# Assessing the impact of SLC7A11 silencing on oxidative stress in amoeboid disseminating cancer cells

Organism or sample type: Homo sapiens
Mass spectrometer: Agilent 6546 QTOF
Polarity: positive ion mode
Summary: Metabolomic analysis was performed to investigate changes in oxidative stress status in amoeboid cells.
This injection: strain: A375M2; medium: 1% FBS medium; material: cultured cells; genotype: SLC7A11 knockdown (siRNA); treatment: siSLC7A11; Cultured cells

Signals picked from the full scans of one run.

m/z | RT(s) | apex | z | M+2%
576.463 | 9 | 5.3e4 | 1 | -
532.436 | 9 | 4.7e4 | 1 | -
604.493 | 9 | 3.3e4 | 1 | -
118.086 | 10 | 4.5e4 | - | -
140.916 | 12 | 4.7e4 | - | -
344.874 | 12 | 4.0e4 | - | -
339.372 | 12 | 3.2e4 | 1 | -
198.939 | 13 | 8.4e4 | 1 | 13
143.996 | 13 | 3.4e4 | - | -
110.008 | 13 | 3.4e4 | 1 | -
126.127 | 18 | 3.5e4 | 1 | -
160.180 | 19 | 2.6e4 | 1 | -
298.869 | 20 | 4.3e4 | 1 | -
117.931 | 20 | 2.5e4 | - | -
126.936 | 21 | 2.9e4 | - | -
102.925 | 22 | 4.5e4 | - | -
236.899 | 23 | 4.0e4 | - | -
428.827 | 24 | 3.8e4 | - | -
118.920 | 25 | 1.0e5 | - | -
214.917 | 26 | 2.3e5 | - | -
124.086 | 26 | 3.6e4 | 1 | -
196.907 | 27 | 1.6e5 | - | -
176.979 | 38 | 3.1e4 | - | -
376.892 | 40 | 5.1e4 | 1 | -
742.806 | 40 | 3.0e4 | - | -
566.843 | 43 | 9.7e4 | 1 | -
176.970 | 44 | 3.4e5 | - | -
158.960 | 44 | 3.3e5 | - | -
352.933 | 44 | 5.5e4 | 1 | 4
552.855 | 45 | 4.4e4 | 1 | 6
140.949 | 47 | 4.3e4 | - | -
158.968 | 47 | 2.7e4 | - | -
550.873 | 48 | 2.9e4 | 1 | -
390.880 | 49 | 1.7e5 | - | -
198.952 | 49 | 1.3e5 | - | -
372.870 | 49 | 2.6e4 | - | -
374.904 | 54 | 5.2e4 | - | -
374.915 | 54 | 4.4e4 | 1 | 9
922.005 | 64 | 4.4e4 | 1 | -
121.050 | 69 | 4.3e4 | - | -
412.861 | 82 | 4.4e4 | - | -
588.824 | 82 | 2.8e4 | - | -
220.934 | 95 | 3.5e4 | - | -
218.939 | 103 | 2.6e4 | - | -
116.941 | 127 | 3.8e4 | - | -
428.827 | 141 | 4.0e4 | - | -
236.899 | 153 | 4.2e4 | - | -
146.165 | 165 | 1.1e5 | 1 | -
199.941 | 165 | 2.6e4 | - | -
396.873 | 166 | 2.6e4 | 1 | -
239.966 | 168 | 6.6e4 | 1 | 17
198.940 | 169 | 1.4e5 | - | -
180.929 | 169 | 9.6e4 | 1 | 15
110.958 | 169 | 5.5e4 | - | -
102.942 | 169 | 4.6e4 | - | -
110.008 | 171 | 1.0e5 | - | -
266.914 | 171 | 8.5e4 | 1 | 36
182.962 | 172 | 1.3e5 | - | -
184.959 | 172 | 4.2e4 | 1 | 10
108.962 | 172 | 4.1e4 | - | -
183.963 | 172 | 4.0e4 | - | -
406.947 | 175 | 3.4e4 | - | -
129.138 | 176 | 7.4e5 | 1 | -
112.112 | 176 | 5.0e5 | 1 | -
203.222 | 176 | 2.5e5 | 1 | -
242.924 | 178 | 3.5e4 | - | -
286.880 | 178 | 3.5e4 | - | -
226.950 | 179 | 1.1e5 | 1 | -
430.912 | 179 | 3.6e4 | - | -
362.924 | 179 | 3.0e4 | - | -
702.860 | 179 | 2.6e4 | - | -
770.847 | 179 | 2.5e4 | - | -
254.898 | 180 | 3.3e4 | - | -
164.929 | 181 | 7.3e4 | - | -
186.911 | 181 | 6.9e4 | - | -
191.039 | 191 | 4.0e4 | 1 | -
184.073 | 192 | 1.5e5 | 1 | -
280.091 | 192 | 1.3e5 | 1 | 2
221.018 | 192 | 6.6e4 | 1 | -
537.193 | 192 | 3.8e4 | 1 | -
166.062 | 192 | 3.7e4 | 1 | -
258.109 | 193 | 6.1e5 | 1 | 2
104.107 | 193 | 5.1e5 | 1 | -
124.999 | 193 | 8.9e4 | 1 | -
214.005 | 196 | 7.1e4 | 1 | 8
192.023 | 196 | 5.0e4 | 1 | -
203.052 | 197 | 2.6e4 | 1 | -
118.086 | 198 | 9.0e4 | 1 | -
164.929 | 199 | 3.9e4 | - | -
652.050 | 199 | 2.9e4 | 1 | 11
137.070 | 200 | 7.2e5 | 1 | -
162.112 | 201 | 8.4e5 | 1 | 1
103.038 | 201 | 1.4e5 | 1 | 2
102.091 | 201 | 1.0e5 | 1 | -
354.076 | 203 | 7.2e4 | 1 | 3
274.091 | 203 | 3.3e4 | 1 | -
122.071 | 204 | 2.5e5 | 1 | -
332.094 | 204 | 1.4e5 | 1 | 4
144.047 | 204 | 8.8e4 | 1 | 6
314.083 | 204 | 5.4e4 | 1 | -
292.101 | 204 | 2.6e4 | 1 | -
508.001 | 205 | 1.3e5 | 1 | 4
136.061 | 205 | 3.0e4 | - | -
529.983 | 206 | 1.5e5 | 1 | 5
551.965 | 206 | 1.1e5 | 1 | 5
573.946 | 207 | 5.2e4 | 1 | 5
595.928 | 207 | 2.9e4 | 1 | -
132.076 | 208 | 9.9e5 | 1 | 1
114.066 | 208 | 5.2e4 | 1 | -
154.058 | 209 | 5.5e4 | - | -
136.048 | 209 | 4.5e4 | - | -
116.070 | 210 | 3.5e4 | - | -
271.212 | 211 | 3.4e5 | 1 | 2
146.117 | 211 | 5.9e4 | 1 | -
471.999 | 211 | 3.3e4 | 1 | -
200.139 | 211 | 2.8e4 | 1 | -
335.093 | 211 | 2.7e4 | 1 | -
197.128 | 212 | 9.1e4 | 1 | -
112.050 | 212 | 6.7e4 | - | -
428.035 | 212 | 6.7e4 | 1 | -
450.017 | 212 | 5.8e4 | 1 | -
346.040 | 212 | 5.0e4 | 1 | -
348.069 | 212 | 4.8e4 | 1 | -
369.248 | 212 | 3.8e4 | 1 | -
542.066 | 212 | 3.8e4 | 1 | -
664.114 | 213 | 2.9e5 | 1 | 7
396.259 | 213 | 2.0e5 | 1 | 4
254.185 | 213 | 1.4e5 | 1 | 2
686.096 | 213 | 1.4e5 | 1 | 7
136.061 | 213 | 8.9e4 | - | -
564.048 | 213 | 7.3e4 | 1 | 5
123.055 | 213 | 6.3e4 | 1 | -
484.275 | 213 | 6.0e4 | 1 | 5
586.030 | 213 | 5.7e4 | 1 | -
160.133 | 213 | 4.8e4 | - | -
112.112 | 213 | 4.7e4 | 1 | -
708.077 | 213 | 3.5e4 | 1 | 6
183.112 | 213 | 2.8e4 | 1 | -
567.959 | 213 | 2.7e4 | 1 | 8
343.233 | 213 | 2.7e4 | 1 | -
204.122 | 214 | 3.7e5 | 1 | 2
328.270 | 214 | 1.6e5 | 1 | 3
453.317 | 214 | 8.5e4 | 1 | 5
144.101 | 214 | 7.1e4 | 1 | -
145.049 | 214 | 5.3e4 | 1 | -
129.138 | 214 | 5.0e4 | 1 | -
340.269 | 214 | 4.8e4 | 1 | -
272.159 | 214 | 3.8e4 | 1 | -
465.317 | 214 | 3.7e4 | 1 | -
209.128 | 214 | 3.6e4 | 1 | -
169.097 | 214 | 3.0e4 | 1 | -
524.190 | 214 | 3.0e4 | 1 | 9
283.212 | 215 | 9.7e4 | 1 | -
202.179 | 215 | 2.6e4 | 1 | -
152.070 | 218 | 4.5e5 | 1 | 1
134.060 | 218 | 2.8e5 | 1 | -
124.075 | 218 | 1.4e5 | 1 | -
170.080 | 218 | 5.0e4 | 1 | -
106.065 | 218 | 3.2e4 | - | -
241.154 | 219 | 4.3e4 | 1 | -
242.916 | 221 | 4.3e4 | - | -
300.165 | 222 | 2.7e5 | 1 | 2
130.049 | 222 | 4.0e4 | 1 | -
195.112 | 222 | 3.6e4 | 1 | -
118.086 | 230 | 3.5e4 | 1 | -
258.109 | 234 | 6.4e4 | - | -
118.920 | 239 | 4.5e4 | - | -
236.899 | 240 | 3.2e4 | - | -
330.928 | 249 | 5.0e4 | 1 | -
220.934 | 249 | 4.6e4 | - | -
154.965 | 250 | 7.6e4 | 1 | -
198.036 | 250 | 7.3e4 | 1 | -
110.975 | 250 | 5.9e4 | - | -
270.975 | 250 | 5.7e4 | 1 | -
346.991 | 250 | 4.1e4 | 1 | -
152.070 | 251 | 3.0e5 | 1 | -
133.031 | 251 | 1.7e5 | 1 | 6
150.058 | 251 | 1.5e5 | 1 | 5
134.059 | 251 | 1.4e5 | 1 | -
104.052 | 251 | 1.3e5 | 1 | -
215.015 | 251 | 9.9e4 | 1 | 17
102.054 | 251 | 7.1e4 | - | -
198.952 | 251 | 7.0e4 | - | -
123.055 | 251 | 6.6e4 | - | -
124.075 | 251 | 6.2e4 | 1 | -
170.080 | 251 | 4.8e4 | 1 | -
406.943 | 251 | 4.0e4 | 1 | -
204.122 | 251 | 3.8e4 | 1 | -
169.096 | 251 | 3.3e4 | 1 | -
186.021 | 251 | 3.3e4 | - | -
236.997 | 251 | 3.3e4 | - | -
241.154 | 252 | 4.0e4 | 1 | -
481.042 | 252 | 2.7e4 | 1 | -
300.165 | 253 | 6.4e5 | 1 | 2
273.050 | 253 | 2.0e5 | 1 | 6
295.032 | 253 | 1.3e5 | 1 | 5
130.049 | 253 | 8.0e4 | 1 | -
195.112 | 253 | 6.4e4 | 1 | -
464.978 | 253 | 4.6e4 | 1 | 10
251.069 | 254 | 1.5e5 | 1 | 6
152.037 | 254 | 4.5e4 | 1 | -
343.959 | 254 | 2.5e4 | - | -
289.015 | 255 | 8.6e4 | 1 | 8
201.086 | 255 | 7.9e4 | 1 | -
273.038 | 255 | 2.5e4 | 1 | 18
155.081 | 256 | 8.1e5 | 1 | 1
126.054 | 256 | 3.7e5 | 1 | 1
113.070 | 256 | 9.9e4 | 1 | -
171.112 | 257 | 1.4e5 | 1 | 2
223.068 | 257 | 8.2e4 | - | -
129.102 | 257 | 4.7e4 | 1 | -
344.057 | 259 | 1.7e5 | 1 | -
212.052 | 263 | 2.7e4 | 1 | -
327.078 | 266 | 3.0e4 | 1 | -
185.091 | 275 | 6.4e4 | - | -
136.075 | 284 | 3.0e5 | 1 | -
123.043 | 285 | 1.7e5 | 1 | 1
147.043 | 285 | 4.1e4 | 1 | -
119.049 | 286 | 9.6e4 | 1 | -
182.080 | 286 | 5.5e4 | 1 | -
121.064 | 288 | 2.6e4 | 1 | -
165.054 | 289 | 7.3e4 | - | -
204.122 | 311 | 5.4e4 | 1 | -
412.861 | 311 | 3.2e4 | - | -
330.928 | 320 | 4.5e4 | 1 | -
169.096 | 320 | 2.6e4 | - | -
196.907 | 333 | 1.3e5 | - | -
428.827 | 334 | 3.4e4 | - | -
158.960 | 336 | 8.2e4 | - | -
390.880 | 338 | 7.0e4 | - | -
176.970 | 342 | 6.6e4 | - | -
289.015 | 345 | 3.0e4 | 1 | 8
198.940 | 346 | 3.1e4 | - | -
251.069 | 346 | 3.0e4 | - | -
273.050 | 346 | 2.8e4 | 1 | -
236.899 | 352 | 4.3e4 | - | -
155.081 | 363 | 1.2e5 | 1 | -
171.112 | 389 | 3.3e4 | 1 | -
136.061 | 399 | 3.4e4 | 1 | -
152.070 | 405 | 2.2e5 | 1 | -
185.091 | 405 | 5.6e4 | 1 | -
124.075 | 405 | 3.4e4 | - | -
134.059 | 406 | 8.3e4 | 1 | -
170.080 | 406 | 6.2e4 | 1 | -
281.123 | 410 | 2.4e5 | - | -
235.118 | 410 | 1.3e5 | 1 | 2
300.165 | 411 | 2.1e5 | 1 | 2
202.179 | 411 | 3.9e4 | 1 | -
169.096 | 412 | 5.2e4 | 1 | -
195.112 | 412 | 2.6e4 | 1 | -
283.211 | 413 | 6.3e4 | 1 | -
282.126 | 414 | 3.8e4 | - | -
344.057 | 416 | 1.3e5 | 1 | 5
322.075 | 416 | 3.1e4 | 1 | -
132.101 | 417 | 1.5e5 | 1 | -
327.078 | 417 | 3.2e4 | 1 | -
136.075 | 418 | 3.3e5 | 1 | -
123.043 | 418 | 1.9e5 | 1 | -
165.054 | 418 | 9.7e4 | 1 | -
119.049 | 418 | 9.6e4 | 1 | -
182.080 | 418 | 6.7e4 | 1 | -
147.043 | 418 | 4.9e4 | 1 | -
346.011 | 418 | 4.1e4 | - | -
121.064 | 419 | 2.5e4 | - | -
294.105 | 422 | 6.7e5 | 1 | 2
209.091 | 422 | 4.0e5 | 1 | -
255.096 | 422 | 3.0e5 | 1 | -
272.123 | 422 | 2.5e5 | 1 | 3
130.049 | 422 | 1.2e5 | 1 | -
226.117 | 422 | 1.1e5 | 1 | 2
257.112 | 422 | 6.2e4 | - | -
156.065 | 422 | 5.4e4 | 1 | -
453.316 | 422 | 2.7e4 | 1 | -
524.190 | 426 | 6.4e4 | 1 | 9
165.030 | 426 | 5.3e4 | 1 | -
281.123 | 427 | 3.4e5 | 1 | 3
235.118 | 427 | 1.7e5 | 1 | -
211.107 | 427 | 9.7e4 | - | -
136.061 | 427 | 3.3e4 | 1 | -
279.094 | 428 | 6.1e4 | 1 | -
204.039 | 428 | 4.0e4 | - | -
218.138 | 428 | 3.8e4 | 1 | -
295.139 | 428 | 3.5e4 | 1 | -
355.142 | 429 | 2.9e4 | 1 | -
199.107 | 431 | 3.3e5 | 1 | 1
181.096 | 431 | 1.5e5 | 1 | -
267.094 | 431 | 1.3e5 | 1 | 3
245.112 | 431 | 1.1e5 | 1 | -
100.075 | 431 | 7.4e4 | 1 | -
171.112 | 431 | 4.4e4 | 1 | -
195.112 | 436 | 2.9e6 | 1 | 1
263.099 | 436 | 2.1e6 | 1 | 2
241.117 | 436 | 8.4e5 | 1 | 2
255.096 | 436 | 1.4e5 | 1 | -
273.107 | 436 | 1.1e5 | 1 | -
503.209 | 436 | 8.2e4 | 1 | 6
295.089 | 436 | 8.2e4 | 1 | 5
130.049 | 436 | 4.6e4 | 1 | -
167.081 | 436 | 3.7e4 | 1 | -
156.065 | 436 | 3.4e4 | - | -
285.081 | 436 | 3.3e4 | 1 | -
213.122 | 436 | 2.9e4 | 1 | -
210.094 | 436 | 2.7e4 | - | -
218.138 | 443 | 5.5e4 | 1 | -
204.039 | 444 | 1.4e5 | 1 | -
165.030 | 444 | 5.0e4 | 1 | -
182.057 | 444 | 3.0e4 | 1 | 18
247.074 | 445 | 2.2e5 | 1 | 5
201.068 | 445 | 1.6e5 | 1 | 6
158.026 | 445 | 8.6e4 | 1 | 5
184.042 | 445 | 5.2e4 | 1 | -
212.037 | 445 | 5.1e4 | 1 | 5
202.052 | 445 | 4.0e4 | 1 | 43
269.055 | 445 | 3.6e4 | 1 | -
128.070 | 445 | 3.2e4 | 1 | -
230.047 | 446 | 2.7e5 | 1 | 7
126.054 | 446 | 1.6e5 | - | -
113.005 | 446 | 3.9e4 | - | -
487.017 | 446 | 3.2e4 | 1 | -
264.113 | 446 | 3.1e4 | - | -
209.091 | 447 | 2.8e5 | 1 | 2
227.102 | 447 | 2.5e5 | 1 | 1
295.089 | 447 | 1.6e5 | 1 | 3
255.096 | 447 | 1.5e5 | 1 | -
273.107 | 447 | 1.5e5 | 1 | 2
156.065 | 447 | 4.0e4 | 1 | -
497.165 | 448 | 2.8e4 | 1 | -
257.055 | 449 | 5.3e5 | 1 | 5
491.122 | 450 | 2.6e4 | 1 | 14
235.074 | 453 | 7.0e5 | 1 | 5
218.047 | 453 | 1.5e5 | 1 | 6
110.026 | 453 | 7.2e4 | 1 | 7
190.016 | 453 | 5.5e4 | 1 | 5
396.259 | 454 | 2.3e5 | 1 | 4
197.127 | 454 | 4.4e4 | 1 | -
295.125 | 456 | 5.7e4 | 1 | -
200.091 | 456 | 3.0e4 | 1 | -
118.920 | 459 | 8.0e4 | - | -
214.917 | 460 | 1.8e5 | - | -
102.925 | 460 | 3.3e4 | - | -
408.259 | 462 | 5.3e4 | 1 | -
116.941 | 464 | 3.1e4 | - | -
264.144 | 466 | 2.9e4 | 1 | -
396.259 | 468 | 1.3e5 | 1 | 4
120.080 | 472 | 4.4e6 | 1 | -
107.049 | 472 | 2.5e5 | 1 | -
166.085 | 472 | 1.7e5 | 1 | 2
131.048 | 472 | 9.6e4 | 1 | -
379.995 | 472 | 3.3e4 | 1 | -
149.059 | 472 | 3.3e4 | - | -
121.064 | 472 | 3.1e4 | 1 | -
195.112 | 473 | 1.7e6 | 1 | 1
103.054 | 473 | 1.2e6 | 1 | 1
241.117 | 473 | 6.1e5 | 1 | 1
263.099 | 473 | 5.3e5 | 1 | 2
105.044 | 473 | 1.8e5 | 1 | -
119.072 | 473 | 4.8e4 | - | -
102.046 | 473 | 4.3e4 | - | -
213.122 | 473 | 3.5e4 | 1 | -
121.091 | 473 | 3.0e4 | - | -
118.065 | 473 | 3.0e4 | - | -
220.117 | 480 | 4.3e5 | 1 | 2
202.106 | 480 | 1.0e5 | 1 | -
184.096 | 480 | 6.8e4 | 1 | -
105.069 | 480 | 4.8e4 | - | -
217.103 | 480 | 4.1e4 | 1 | -
578.363 | 480 | 2.5e4 | 1 | -
434.027 | 481 | 6.5e4 | 1 | 5
258.064 | 481 | 6.1e4 | 1 | -
264.080 | 481 | 5.0e4 | 1 | -
456.008 | 481 | 2.6e4 | 1 | -
211.143 | 485 | 2.8e4 | - | -
242.099 | 486 | 3.5e6 | 1 | 2
461.209 | 486 | 3.9e5 | 1 | 4
453.316 | 486 | 5.9e4 | 1 | -
258.072 | 486 | 2.6e4 | - | -
903.212 | 488 | 4.8e4 | 1 | -
485.356 | 491 | 2.6e4 | 1 | -
887.246 | 493 | 9.4e4 | 1 | -
595.188 | 493 | 6.1e4 | 1 | 10
465.316 | 493 | 2.7e4 | 1 | -
184.042 | 494 | 3.4e4 | 1 | -
127.062 | 494 | 2.7e4 | - | -
433.137 | 495 | 1.2e7 | 1 | 6
304.095 | 495 | 2.2e6 | 1 | 5
201.068 | 495 | 1.0e6 | 1 | 5
865.266 | 495 | 9.7e5 | 1 | 17
158.026 | 495 | 4.4e5 | 1 | 5
370.105 | 495 | 1.7e5 | 1 | 7
434.166 | 495 | 1.4e5 | - | -
267.078 | 495 | 1.3e5 | 1 | 5
330.110 | 495 | 1.0e5 | 1 | 6
113.005 | 495 | 1.0e5 | 1 | 6
126.054 | 495 | 9.1e4 | - | -
128.070 | 495 | 8.9e4 | 1 | -
434.247 | 495 | 7.5e4 | 1 | -
1297.393 | 495 | 6.7e4 | 1 | 35
186.057 | 495 | 4.7e4 | 1 | 13
202.052 | 495 | 3.5e4 | - | -
433.383 | 495 | 3.0e4 | 1 | -
